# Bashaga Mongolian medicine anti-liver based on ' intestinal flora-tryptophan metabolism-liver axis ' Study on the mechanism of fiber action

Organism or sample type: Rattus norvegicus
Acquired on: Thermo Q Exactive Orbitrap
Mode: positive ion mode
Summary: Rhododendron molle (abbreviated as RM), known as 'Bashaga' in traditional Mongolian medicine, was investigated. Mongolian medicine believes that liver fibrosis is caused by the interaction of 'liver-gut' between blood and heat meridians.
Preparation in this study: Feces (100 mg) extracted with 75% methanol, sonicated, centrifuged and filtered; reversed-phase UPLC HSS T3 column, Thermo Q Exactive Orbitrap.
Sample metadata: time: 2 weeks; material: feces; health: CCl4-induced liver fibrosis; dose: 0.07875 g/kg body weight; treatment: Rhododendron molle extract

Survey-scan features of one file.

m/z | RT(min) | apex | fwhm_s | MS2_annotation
139.963 | 0.46 | 3.0e6 | 22 |
131.974 | 0.93 | 3.5e6 | 22 |
139.963 | 0.93 | 3.4e6 | 37 |
139.963 | 1.08 | 2.9e6 | 13 |
146.165 | 1.15 | 1.4e7 | 13 |
102.022 | 1.15 | 3.2e6 | 6 |
128.019 | 1.18 | 2.8e8 | 10 |
110.009 | 1.18 | 1.6e8 | 10 |
218.984 | 1.18 | 8.0e7 | 10 |
151.035 | 1.18 | 4.1e7 | 10 |
241.999 | 1.18 | 4.0e7 | 8 |
129.020 | 1.18 | 3.3e7 | 10 |
200.973 | 1.18 | 2.2e7 | 10 |
111.010 | 1.18 | 2.1e7 | 10 |
146.030 | 1.18 | 2.0e7 | 10 |
105.004 | 1.18 | 1.9e7 | 10 |
100.025 | 1.18 | 1.6e7 | 8 |
125.986 | 1.18 | 1.5e7 | 10 |
216.951 | 1.18 | 1.4e7 | 10 |
232.923 | 1.18 | 1.0e7 | 15 |
234.961 | 1.18 | 9.2e6 | 10 |
255.939 | 1.18 | 6.8e6 | 10 |
223.989 | 1.18 | 6.7e6 | 8 |
123.041 | 1.18 | 6.6e6 | 10 |
152.036 | 1.18 | 4.7e6 | 10 |
132.998 | 1.18 | 4.7e6 | 10 |
143.997 | 1.18 | 4.7e6 | 10 |
250.933 | 1.18 | 4.4e6 | 10 |
286.958 | 1.18 | 3.8e6 | 10 |
118.035 | 1.18 | 3.7e6 | 10 |
273.949 | 1.18 | 3.6e6 | 10 |
198.940 | 1.18 | 3.3e6 | 10 |
102.971 | 1.18 | 3.2e6 | 10 |
101.026 | 1.18 | 3.2e6 | 10 |
257.977 | 1.18 | 2.8e6 | 8 |
147.031 | 1.18 | 2.6e6 | 10 |
169.046 | 1.18 | 2.6e6 | 10 |
106.004 | 1.18 | 2.5e6 | 10 |
400.939 | 1.18 | 2.5e6 | 6 |
147.113 | 1.29 | 2.0e7 | 11 |
130.086 | 1.29 | 1.2e7 | 11 |
189.160 | 1.32 | 1.7e7 | 11 | Nepsilon,nepsilon,nepsilon-trimethyllysine, C9H20N2O2 [M+H]+
188.176 | 1.36 | 5.2e6 | 11 |
255.145 | 1.36 | 3.8e6 | 17 | C11H19N4O3+
209.129 | 1.36 | 2.7e6 | 9 | C11H17N2O2+
175.119 | 1.40 | 3.9e6 | 11 |
104.107 | 1.47 | 9.9e6 | 9 |
319.161 | 1.47 | 3.0e6 | 15 |
148.061 | 1.50 | 3.9e7 | 13 | C5H9NO4 [M+H]+
130.050 | 1.50 | 1.4e7 | 13 |
131.930 | 1.50 | 5.4e6 | 8 |
193.118 | 1.50 | 5.0e6 | 11 | C7H17N2O4+
120.066 | 1.50 | 5.0e6 | 8 |
270.967 | 1.50 | 4.5e6 | 6 |
149.940 | 1.50 | 4.0e6 | 8 |
203.053 | 1.50 | 3.6e6 | 11 |
152.071 | 1.50 | 3.0e6 | 8 |
280.995 | 1.54 | 6.4e6 | 11 |
159.077 | 1.57 | 1.9e7 | 13 | C6H11N2O3+
176.103 | 1.57 | 1.6e7 | 13 | Citrulline, C6H13N3O3 [M+H]+
118.087 | 1.57 | 4.6e6 | 13 |
162.113 | 1.61 | 2.0e7 | 9 | C7H16NO3+
250.985 | 1.61 | 1.5e7 | 11 |
112.051 | 1.61 | 8.7e6 | 6 |
265.112 | 1.61 | 5.2e6 | 6 |
148.097 | 1.61 | 4.0e6 | 11 |
160.097 | 1.61 | 3.2e6 | 9 |
240.956 | 1.61 | 2.8e6 | 9 |
175.108 | 1.61 | 2.5e6 | 6 |
192.980 | 1.65 | 6.8e6 | 9 |
173.042 | 1.65 | 3.3e6 | 11 |
225.123 | 1.68 | 6.8e6 | 11 |
132.102 | 1.72 | 9.6e7 | 8 | C6H14NO2+
116.071 | 1.72 | 2.0e7 | 11 | C5H10NO2+
146.118 | 1.72 | 7.0e6 | 13 |
204.087 | 1.72 | 2.7e6 | 17 | C8H14NO5+
148.133 | 1.79 | 2.6e8 | 9 | C7H18NO2+
141.066 | 1.79 | 1.9e7 | 9 |
212.103 | 1.79 | 1.3e7 | 9 |
144.102 | 1.79 | 1.2e7 | 9 |
189.123 | 1.79 | 1.2e7 | 11 |
138.055 | 1.79 | 5.0e6 | 11 |
118.087 | 1.79 | 4.2e6 | 11 | C5H12NO2+
231.170 | 1.79 | 2.9e6 | 9 |
139.963 | 1.82 | 4.8e6 | 32 |
160.133 | 1.82 | 3.9e6 | 9 |
128.951 | 1.82 | 3.4e6 | 86 |
159.969 | 2.04 | 2.9e7 | 60 |
139.963 | 2.04 | 4.5e6 | 28 |
212.103 | 2.22 | 3.6e6 | 13 |
118.087 | 2.36 | 1.1e7 | 13 |
136.062 | 2.47 | 8.7e7 | 9 | Adenine, C5H5N5 [M+H]+
152.057 | 2.47 | 7.3e6 | 11 | C5H6N5O+
160.133 | 2.47 | 6.3e6 | 9 |
231.170 | 2.47 | 5.0e6 | 9 |
186.087 | 2.47 | 4.3e6 | 9 | C7H12N3O3+
141.066 | 2.47 | 3.4e6 | 9 |
130.086 | 2.47 | 2.5e6 | 9 | C6H12NO2+
184.964 | 2.51 | 2.6e6 | 8 |
113.035 | 2.55 | 9.9e6 | 8 |
212.959 | 2.55 | 4.1e6 | 13 |
124.040 | 2.65 | 5.3e7 | 9 | C6H6NO2+
150.058 | 2.65 | 1.0e7 | 11 | C5H11NO2S [M+H]+
155.082 | 2.65 | 4.2e6 | 11 | C7H11N2O2+
139.963 | 2.65 | 4.1e6 | 30 |
133.032 | 2.65 | 3.7e6 | 11 |
145.134 | 2.65 | 3.1e6 | 13 |
139.050 | 2.69 | 8.5e6 | 13 |
158.961 | 2.69 | 2.5e6 | 64 |
160.133 | 2.76 | 3.3e7 | 11 |
166.073 | 2.76 | 2.5e7 | 8 | 7-MeG, C6H7N5O [M+H]+
230.186 | 2.76 | 1.9e7 | 8 |
192.160 | 2.76 | 2.8e6 | 8 |
247.165 | 2.76 | 2.6e6 | 8 | C11H23N2O4+
250.155 | 2.76 | 2.4e6 | 6 |
137.046 | 2.79 | 4.8e7 | 11 |
153.041 | 2.79 | 2.3e7 | 8 |
204.134 | 2.79 | 1.3e7 | 8 | C8H18N3O3+
136.062 | 2.79 | 1.1e7 | 11 |
267.134 | 2.79 | 3.3e6 | 11 |
138.055 | 2.79 | 2.7e6 | 11 |
182.081 | 2.83 | 2.2e7 | 8 | Tyrosine, C9H11NO3 [M+H]+
196.097 | 2.83 | 1.3e7 | 11 | C10H14NO3+
252.109 | 2.83 | 9.9e6 | 8 | C10H14N5O3+
136.076 | 2.83 | 9.2e6 | 8 |
152.057 | 2.83 | 8.1e6 | 8 |
165.055 | 2.83 | 7.8e6 | 8 | C9H9O3+
276.108 | 2.83 | 5.8e6 | 11 |
174.124 | 2.83 | 5.2e6 | 8 | C7H16N3O2+
434.189 | 2.83 | 5.2e6 | 8 |
240.087 | 2.83 | 4.0e6 | 8 | C11H14NO5+
123.044 | 2.83 | 2.9e6 | 8 |
230.114 | 2.83 | 2.7e6 | 11 |
144.066 | 2.83 | 2.5e6 | 11 |
132.102 | 2.86 | 7.3e7 | 8 |
184.061 | 2.86 | 9.5e6 | 8 |
166.050 | 2.86 | 2.9e6 | 11 |
150.092 | 2.90 | 4.5e6 | 8 |
174.149 | 2.93 | 6.2e6 | 8 |
127.051 | 2.93 | 5.7e6 | 11 | Thymine, C5H6N2O2 [M+H]+
167.057 | 2.93 | 4.2e6 | 13 |
144.048 | 2.97 | 4.9e6 | 8 |
120.081 | 3.00 | 4.6e7 | 9 | C8H10N+
166.087 | 3.00 | 3.9e7 | 9 | Phenylalanine, C9H11NO2 [M+H]+
113.964 | 3.00 | 3.4e7 | 45 |
158.081 | 3.00 | 6.9e6 | 11 |
226.108 | 3.00 | 4.2e6 | 11 | C11H16NO4+
223.144 | 3.00 | 3.7e6 | 11 |
220.118 | 3.04 | 1.3e7 | 9 | pantothenic acid, C9H17NO5 [M+H]+
346.165 | 3.04 | 3.2e6 | 6 |
229.155 | 3.04 | 2.8e6 | 11 |
267.170 | 3.04 | 2.7e6 | 9 |
271.165 | 3.07 | 7.8e6 | 11 |
128.144 | 3.07 | 4.1e6 | 9 | C8H18N+
295.166 | 3.11 | 5.4e6 | 11 |
182.985 | 3.15 | 1.0e7 | 30 |
231.171 | 3.15 | 2.5e6 | 15 |
188.071 | 3.18 | 8.4e6 | 9 |
325.176 | 3.18 | 4.1e6 | 11 |
205.097 | 3.18 | 3.0e6 | 9 | Tryptophan, C11H12N2O2 [M+H]+
310.147 | 3.22 | 5.3e6 | 9 |
144.081 | 3.25 | 9.5e6 | 9 | C10H10N+
330.120 | 3.25 | 3.5e6 | 6 |
208.061 | 3.36 | 4.8e7 | 8 | C10H10NO4+
162.055 | 3.36 | 4.2e7 | 8 | C9H8NO2+
122.097 | 3.36 | 1.7e7 | 8 | C8H12N+
190.050 | 3.36 | 7.5e6 | 8 |
258.207 | 3.36 | 7.1e6 | 11 |
172.520 | 3.36 | 4.5e6 | 11 |
303.006 | 3.36 | 4.0e6 | 11 |
461.228 | 3.36 | 2.8e6 | 11 |
439.186 | 3.40 | 4.9e6 | 8 |
130.159 | 3.43 | 2.4e8 | 8 |
154.990 | 3.43 | 4.1e7 | 56 |
110.020 | 3.43 | 2.4e7 | 49 |
169.977 | 3.43 | 3.0e6 | 75 |
152.995 | 3.43 | 2.5e6 | 49 |
110.522 | 3.43 | 2.4e6 | 34 |
179.070 | 3.50 | 2.8e6 | 13 |
340.084 | 3.50 | 2.5e6 | 9 |
135.117 | 3.54 | 5.7e6 | 9 |
227.128 | 3.54 | 4.0e6 | 9 | C12H19O4+
195.138 | 3.54 | 3.7e6 | 9 |
191.107 | 3.54 | 2.5e6 | 11 |
468.307 | 3.54 | 2.5e6 | 13 | C24H42N3O6+
192.066 | 3.57 | 1.7e7 | 11 |
198.128 | 3.57 | 7.2e6 | 6 | C14H16N+
396.802 | 3.57 | 3.8e6 | 9 |
340.260 | 3.57 | 2.8e6 | 11 |
146.060 | 3.61 | 1.2e7 | 17 | C9H8NO+
453.344 | 3.61 | 3.5e6 | 11 |
193.123 | 3.61 | 2.9e6 | 13 |
595.349 | 3.68 | 8.7e7 | 11 |
452.312 | 3.68 | 5.7e6 | 11 | C24H42N3O5+
593.333 | 3.68 | 5.4e6 | 11 |
203.143 | 3.68 | 5.2e6 | 9 | C14H19O+
159.117 | 3.68 | 4.6e6 | 9 |
267.159 | 3.68 | 4.6e6 | 9 |
249.149 | 3.68 | 4.5e6 | 9 | C15H21O3+
651.302 | 3.68 | 3.1e6 | 13 |
364.233 | 3.68 | 3.0e6 | 9 |
163.112 | 3.68 | 2.4e6 | 19 |
219.065 | 3.72 | 2.7e6 | 9 | C12H11O4+
180.102 | 3.75 | 4.0e6 | 19 | C10H14NO2+
281.117 | 3.75 | 3.9e6 | 8 | C18H17O3+
295.097 | 3.79 | 8.6e6 | 11 |
397.306 | 3.79 | 7.7e6 | 11 |
305.186 | 3.79 | 5.9e6 | 11 |
348.144 | 3.79 | 2.7e6 | 8 |
385.037 | 3.79 | 2.5e6 | 8 |
313.107 | 3.82 | 6.5e6 | 15 |
172.206 | 3.82 | 3.9e6 | 8 |
179.070 | 3.82 | 3.5e6 | 11 |
309.206 | 3.82 | 2.4e6 | 17 |
381.311 | 3.86 | 4.6e7 | 9 |
393.275 | 3.86 | 3.4e6 | 11 | C22H37N2O4+
233.154 | 3.86 | 3.1e6 | 15 |
373.128 | 3.89 | 1.6e7 | 9 |
408.165 | 3.89 | 9.4e6 | 6 |
401.338 | 3.89 | 7.1e6 | 11 |
391.139 | 3.89 | 3.7e6 | 11 |
244.227 | 3.89 | 3.6e6 | 9 | C14H30NO2+
417.332 | 3.89 | 3.4e6 | 11 | C22H45N2O5+
413.121 | 3.89 | 3.3e6 | 9 |
369.225 | 3.89 | 2.7e6 | 13 |
377.280 | 3.93 | 4.7e6 | 15 | C22H37N2O3+
395.290 | 4.04 | 3.4e7 | 9 |
148.076 | 4.04 | 1.0e7 | 7 |
399.322 | 4.04 | 8.2e6 | 11 | C22H43N2O4+
345.170 | 4.04 | 7.0e6 | 9 | C20H25O5+
327.232 | 4.11 | 4.8e6 | 11 |
345.242 | 4.11 | 4.6e6 | 11 | C22H33O3+
375.322 | 4.11 | 3.7e6 | 17 |
379.295 | 4.15 | 1.1e8 | 9 |
383.327 | 4.15 | 2.6e7 | 9 |
365.316 | 4.15 | 6.7e6 | 9 |
361.285 | 4.15 | 4.1e6 | 11 | C22H37N2O2+
365.232 | 4.15 | 2.5e6 | 11 |
359.327 | 4.18 | 4.4e6 | 9 | C20H43N2O3+
351.253 | 4.18 | 3.4e6 | 9 | C21H35O4+
200.227 | 4.22 | 9.0e6 | 6 |
201.235 | 4.22 | 3.4e6 | 9 |
405.264 | 4.22 | 2.5e6 | 28 |
200.237 | 4.25 | 1.3e9 | 9 | C13H30N+
435.444 | 4.25 | 5.9e6 | 9 |
462.463 | 4.25 | 5.5e6 | 9 |
353.247 | 4.25 | 3.9e6 | 11 |
389.268 | 4.29 | 1.1e7 | 11 | C24H37O4+
371.258 | 4.29 | 9.5e6 | 15 | C24H35O3+
401.337 | 4.29 | 3.6e6 | 11 |
408.395 | 4.29 | 3.3e6 | 11 |
363.300 | 4.29 | 2.9e6 | 17 |
427.267 | 4.29 | 2.7e6 | 9 |
407.279 | 4.29 | 2.5e6 | 20 |
293.211 | 4.33 | 3.8e6 | 13 |
311.221 | 4.33 | 3.3e6 | 9 | C18H31O4+
473.326 | 4.33 | 2.6e6 | 35 | C29H45O5+
369.225 | 4.33 | 2.5e6 | 11 |
363.253 | 4.33 | 2.5e6 | 11 |
307.202 | 4.36 | 3.0e7 | 11 |
329.183 | 4.36 | 5.5e6 | 9 |
381.311 | 4.40 | 3.7e7 | 11 |
385.342 | 4.44 | 1.6e7 | 9 | C22H45N2O3+
441.336 | 4.44 | 4.5e6 | 11 | C29H45O3+
297.242 | 4.44 | 3.8e6 | 9 |
279.232 | 4.44 | 3.7e6 | 9 | C18H31O2+
367.332 | 4.44 | 2.4e6 | 9 | C22H43N2O2+
423.326 | 4.47 | 3.6e6 | 11 | C29H43O2+
373.274 | 4.62 | 2.8e8 | 11 |
355.263 | 4.62 | 2.0e8 | 9 | C24H35O2+
391.284 | 4.62 | 2.6e7 | 9 |
285.664 | 4.62 | 1.9e7 | 11 |
337.252 | 4.62 | 1.6e7 | 11 |
333.242 | 4.62 | 6.5e6 | 17 | C21H33O3+
469.295 | 4.62 | 5.3e6 | 11 |
817.581 | 4.62 | 4.8e6 | 11 |
343.263 | 4.62 | 4.4e6 | 11 | C23H35O2+
359.185 | 4.62 | 3.9e6 | 11 |
159.117 | 4.62 | 3.8e6 | 11 |
365.316 | 4.62 | 3.7e6 | 11 |
431.277 | 4.62 | 3.3e6 | 9 |
249.185 | 4.62 | 2.9e6 | 9 | C16H25O2+
293.650 | 4.62 | 2.8e6 | 11 |
313.216 | 4.62 | 2.7e6 | 11 |
448.781 | 4.62 | 2.6e6 | 6 |
437.302 | 4.62 | 2.5e6 | 13 |
274.274 | 4.65 | 1.1e7 | 9 |
260.258 | 4.65 | 4.0e6 | 11 |
383.327 | 4.65 | 3.3e6 | 13 |
431.316 | 4.65 | 3.1e6 | 13 |
471.310 | 4.65 | 2.5e6 | 17 |
457.331 | 4.69 | 5.7e6 | 13 | C29H45O4+
439.320 | 4.69 | 4.8e6 | 13 |
347.222 | 4.69 | 3.8e6 | 9 |
318.300 | 4.69 | 3.4e6 | 6 |
407.279 | 4.69 | 2.7e6 | 11 |
228.269 | 4.72 | 1.1e7 | 9 | C15H34N+
250.112 | 4.72 | 2.8e6 | 9 | C11H16N5S+
459.347 | 4.72 | 2.8e6 | 15 |
316.285 | 4.76 | 6.0e6 | 11 |
275.128 | 4.76 | 3.2e6 | 7 | C16H19O4+
261.149 | 4.76 | 3.0e6 | 9 | C16H21O3+
329.247 | 4.83 | 1.3e7 | 11 | C22H33O2+
347.258 | 4.83 | 2.7e6 | 11 | C22H35O3+
209.154 | 4.83 | 2.5e6 | 9 | C13H21O2+
387.358 | 4.87 | 4.5e6 | 11 | C22H47N2O3+
482.330 | 4.87 | 4.5e6 | 11 | C27H48NO4S+
297.242 | 4.87 | 4.1e6 | 19 |
279.232 | 4.87 | 4.1e6 | 19 |
355.246 | 4.90 | 4.5e6 | 19 |
391.284 | 4.94 | 3.4e7 | 9 |
373.274 | 4.94 | 3.0e7 | 11 |
355.263 | 4.94 | 1.7e7 | 13 | C24H35O2+
302.269 | 4.94 | 7.0e6 | 9 |
285.664 | 4.94 | 6.1e6 | 11 |
427.321 | 4.98 | 2.6e6 | 9 | C28H43O3+
343.295 | 5.01 | 7.1e6 | 9 |
371.258 | 5.01 | 3.6e6 | 13 |
242.284 | 5.05 | 2.9e6 | 9 | C16H36N+
345.087 | 5.12 | 2.2e7 | 9 |
473.326 | 5.12 | 7.7e6 | 22 | C29H45O5+
455.316 | 5.12 | 4.5e6 | 11 | C29H43O4+
437.305 | 5.12 | 2.5e6 | 11 |
274.274 | 5.16 | 4.2e6 | 11 |
387.253 | 5.19 | 4.6e6 | 13 |
482.330 | 5.19 | 2.5e6 | 9 | C27H48NO4S+
457.331 | 5.23 | 1.6e7 | 13 |
389.269 | 5.23 | 9.2e6 | 11 | C24H37O4+
439.321 | 5.23 | 8.5e6 | 19 | C29H43O3+
228.269 | 5.23 | 5.8e6 | 11 |
423.274 | 5.23 | 2.9e6 | 9 |
423.322 | 5.26 | 1.8e7 | 9 |
445.304 | 5.26 | 6.8e6 | 9 |
149.023 | 5.30 | 5.8e6 | 13 |
425.341 | 5.34 | 2.1e7 | 9 | C29H45O2+
443.352 | 5.34 | 1.3e7 | 17 | C29H47O3+
471.347 | 5.34 | 1.1e7 | 11 |
407.331 | 5.34 | 5.1e6 | 11 | C29H43O+
595.348 | 5.34 | 4.8e6 | 9 |
353.230 | 5.34 | 3.0e6 | 19 |
453.336 | 5.37 | 6.1e6 | 11 | C30H45O3+
330.264 | 5.37 | 5.3e6 | 9 | C18H36NO4+
485.326 | 5.37 | 3.0e6 | 22 | C30H45O5+
500.343 | 5.37 | 2.7e6 | 13 |
268.263 | 5.37 | 2.4e6 | 11 | C17H34NO+
111.040 | 5.45 | 5.8e6 | 99 |
367.332 | 5.48 | 6.9e6 | 9 | C22H43N2O2+
375.289 | 5.52 | 4.4e7 | 9 |
318.300 | 5.52 | 5.3e6 | 9 |
407.279 | 5.52 | 4.0e6 | 11 | C24H39O5+
302.305 | 5.55 | 3.0e6 | 9 |
270.315 | 5.59 | 6.5e7 | 9 | C18H40N+
288.290 | 5.62 | 4.0e7 | 13 |
413.266 | 5.62 | 7.0e6 | 6 |
270.279 | 5.62 | 3.5e6 | 13 |
357.279 | 5.66 | 1.3e9 | 9 |
339.268 | 5.66 | 3.8e7 | 9 |
221.154 | 5.66 | 3.4e7 | 9 | C14H21O2+
161.132 | 5.66 | 1.6e7 | 9 | C12H17+
275.200 | 5.66 | 1.2e7 | 9 | C18H27O2+
175.148 | 5.66 | 8.1e6 | 9 | C13H19+
373.200 | 5.66 | 6.7e6 | 9 |
135.117 | 5.66 | 6.3e6 | 9 |
243.211 | 5.66 | 6.1e6 | 9 | C18H27+
321.258 | 5.66 | 6.0e6 | 9 | C24H33+
247.169 | 5.66 | 5.9e6 | 9 | C16H23O2+
344.316 | 5.66 | 5.5e6 | 9 |
207.138 | 5.66 | 4.9e6 | 9 |
391.211 | 5.66 | 4.7e6 | 9 |
189.164 | 5.66 | 4.6e6 | 11 | C14H21+
608.419 | 5.66 | 4.5e6 | 9 |
804.564 | 5.66 | 4.3e6 | 13 |
167.013 | 5.66 | 4.0e6 | 77 |
215.179 | 5.66 | 3.9e6 | 9 |
229.195 | 5.66 | 3.8e6 | 9 |
147.117 | 5.66 | 3.7e6 | 11 |
149.133 | 5.66 | 3.5e6 | 9 |
441.336 | 5.66 | 3.5e6 | 13 |
195.138 | 5.66 | 3.4e6 | 9 |
133.101 | 5.66 | 3.3e6 | 9 |
118.065 | 5.66 | 3.3e6 | 11 |
203.179 | 5.66 | 3.1e6 | 9 |
289.216 | 5.66 | 3.0e6 | 11 |
235.169 | 5.66 | 2.8e6 | 13 |
119.086 | 5.66 | 2.8e6 | 9 |
181.122 | 5.66 | 2.7e6 | 9 |
261.185 | 5.66 | 2.7e6 | 9 |
201.164 | 5.66 | 2.6e6 | 9 |
125.986 | 5.66 | 2.5e6 | 41 |
233.153 | 5.66 | 2.5e6 | 11 |
281.247 | 5.69 | 6.1e6 | 11 |
263.237 | 5.69 | 2.9e6 | 8 |
617.330 | 5.73 | 4.1e6 | 8 |
286.274 | 5.77 | 6.8e6 | 17 | C17H36NO2+
335.258 | 5.77 | 5.7e6 | 6 |
111.039 | 5.77 | 5.6e6 | 105 |
407.327 | 5.77 | 5.5e6 | 11 |
595.348 | 5.77 | 4.0e6 | 13 |
455.315 | 5.77 | 3.6e6 | 17 | C29H43O4+
270.315 | 5.80 | 2.3e8 | 8 | C18H40N+
